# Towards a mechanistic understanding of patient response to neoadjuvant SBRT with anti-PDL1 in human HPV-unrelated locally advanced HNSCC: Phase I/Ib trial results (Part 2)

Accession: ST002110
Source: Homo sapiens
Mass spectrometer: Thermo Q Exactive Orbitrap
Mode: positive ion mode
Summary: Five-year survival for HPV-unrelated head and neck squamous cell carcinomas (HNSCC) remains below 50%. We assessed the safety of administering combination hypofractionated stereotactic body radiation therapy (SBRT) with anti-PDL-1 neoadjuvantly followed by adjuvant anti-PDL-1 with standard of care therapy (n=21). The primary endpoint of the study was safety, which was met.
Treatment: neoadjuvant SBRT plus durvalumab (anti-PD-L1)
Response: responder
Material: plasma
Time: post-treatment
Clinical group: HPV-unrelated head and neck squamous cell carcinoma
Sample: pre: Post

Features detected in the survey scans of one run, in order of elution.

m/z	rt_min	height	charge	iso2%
190.902	3.27	2.6e3	-	-
135.003	3.27	2.3e3	-	-
791.574	3.27	2.2e3	-	-
431.351	3.27	2.2e3	-	-
285.334	3.27	2.1e3	-	-
868.538	3.27	1.7e3	-	-
717.591	3.27	1.6e3	-	-
213.142	3.27	1.5e3	-	-
272.258	3.28	1.7e3	-	-
121.023	3.28	1.7e3	-	-
114.091	3.29	1.6e4	-	-
138.906	3.29	1.1e4	-	-
158.964	3.29	6.9e3	-	-
203.933	3.29	6.4e3	-	-
109.022	3.29	3.3e3	-	-
224.011	3.29	3.1e3	-	-
807.068	3.29	2.8e3	-	-
745.556	3.29	2.8e3	-	-
89.115	3.29	2.7e3	-	-
837.616	3.29	2.4e3	-	-
863.513	3.29	2.4e3	-	-
180.138	3.29	2.3e3	-	-
212.201	3.29	2.0e3	-	-
797.084	3.29	1.7e3	-	-
747.606	3.29	1.4e3	-	-
124.087	3.29	2.9e5	-	-
81.045	3.29	2.3e5	1	-
84.081	3.29	1.8e5	1	-
113.071	3.29	1.5e5	1	-
140.082	3.29	1.4e5	1	-
84.064	3.29	8.5e4	1	3
99.055	3.29	8.4e4	-	-
100.063	3.29	5.8e4	-	-
95.060	3.29	4.3e4	-	-
85.040	3.29	4.3e4	-	-
179.093	3.29	4.0e4	-	-
163.098	3.29	3.8e4	-	-
98.071	3.29	3.5e4	-	-
71.060	3.29	3.0e4	-	-
97.076	3.29	2.7e4	-	-
138.066	3.29	2.5e4	-	-
102.074	3.29	2.0e4	-	-
72.068	3.29	1.7e4	-	-
125.071	3.29	1.6e4	-	-
120.056	3.29	1.4e4	-	-
68.050	3.29	1.3e4	-	-
110.071	3.29	1.2e4	-	-
72.044	3.29	1.2e4	-	-
117.066	3.29	1.2e4	-	-
96.056	3.29	1.1e4	-	-
100.039	3.29	1.1e4	-	-
108.056	3.29	9.2e3	-	-
726.560	3.29	8.1e3	1	-
165.077	3.29	7.4e3	-	-
160.074	3.29	7.2e3	-	-
109.076	3.29	7.2e3	-	-
82.065	3.29	7.0e3	-	-
159.076	3.29	6.6e3	-	-
85.076	3.29	6.6e3	-	-
141.102	3.29	5.6e3	-	-
76.039	3.29	5.3e3	-	-
213.983	3.29	5.3e3	-	-
94.052	3.29	4.9e3	-	-
141.066	3.29	4.5e3	-	-
126.066	3.29	4.4e3	-	-
138.102	3.29	3.5e3	-	-
193.108	3.29	3.5e3	-	-
205.017	3.29	3.4e3	-	-
197.103	3.29	3.2e3	-	-
828.550	3.29	3.1e3	-	-
191.093	3.29	3.1e3	-	-
790.536	3.29	2.1e3	-	-
192.138	3.29	2.1e3	-	-
151.097	3.29	1.8e3	-	-
139.050	3.29	1.8e3	-	-
137.025	3.29	1.7e3	-	-
185.988	3.29	1.6e3	-	-
131.962	3.30	3.1e3	-	-
130.095	3.30	2.8e3	-	-
798.539	3.30	2.2e3	-	-
231.251	3.30	1.7e3	-	-
130.533	3.31	3.2e3	-	-
753.556	3.31	2.2e3	-	-
112.519	3.32	2.4e3	-	-
182.985	3.33	9.7e3	-	-
429.372	3.33	4.0e3	-	-
554.462	3.33	3.7e3	-	-
754.535	3.33	3.6e3	-	-
890.538	3.33	2.6e3	-	-
794.060	3.33	2.4e3	-	-
767.069	3.33	2.0e3	-	-
538.483	3.33	1.9e3	-	-
180.022	3.33	1.2e3	-	-
149.082	3.34	9.0e3	-	-
87.055	3.34	3.3e3	-	-
183.020	3.34	2.2e3	-	-
198.017	3.34	2.1e3	-	-
751.573	3.34	1.5e3	-	-
823.541	3.34	1.4e3	-	-
254.248	3.35	2.7e3	-	-
